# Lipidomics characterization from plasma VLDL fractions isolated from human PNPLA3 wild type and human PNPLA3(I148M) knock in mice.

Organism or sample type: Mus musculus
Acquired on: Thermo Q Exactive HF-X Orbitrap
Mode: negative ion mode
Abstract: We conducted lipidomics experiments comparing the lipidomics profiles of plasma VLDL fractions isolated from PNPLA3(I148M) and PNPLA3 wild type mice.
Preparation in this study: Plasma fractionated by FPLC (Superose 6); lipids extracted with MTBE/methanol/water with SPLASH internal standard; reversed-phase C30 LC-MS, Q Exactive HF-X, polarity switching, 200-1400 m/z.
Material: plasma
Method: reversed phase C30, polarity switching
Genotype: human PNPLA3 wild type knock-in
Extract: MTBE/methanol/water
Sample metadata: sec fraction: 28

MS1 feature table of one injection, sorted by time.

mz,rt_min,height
235.919,16.40,7.6e4
911.650,16.42,9.7e4
658.819,16.42,8.1e4
259.936,16.43,7.9e4
386.130,16.45,8.0e4
828.593,16.47,3.4e5
778.577,16.47,2.6e5
346.998,16.47,7.7e4
890.629,16.48,1.0e5
218.078,16.48,9.1e4
225.897,16.48,8.6e4
616.870,16.51,8.4e4
384.949,16.53,9.9e4
766.577,16.54,1.0e5
840.946,16.54,8.0e4
582.882,16.54,7.5e4
358.087,16.56,7.5e4
446.907,16.57,1.6e5
862.664,16.57,1.0e5
846.624,16.60,2.6e5
232.932,16.62,9.8e4
872.685,16.63,8.2e4
278.111,16.63,8.1e4
356.901,16.65,1.7e5
235.919,16.65,8.1e4
870.565,16.66,1.1e5
884.640,16.66,1.1e5
285.909,16.66,9.2e4
248.827,16.66,8.6e4
362.942,16.66,8.0e4
315.082,16.66,7.5e4
212.911,16.69,1.8e5
403.093,16.71,1.3e5
819.652,16.71,8.8e4
262.990,16.72,8.6e4
892.645,16.74,1.6e5
228.905,16.74,8.3e4
219.098,16.74,8.3e4
754.576,16.77,7.7e4
317.966,16.78,7.9e4
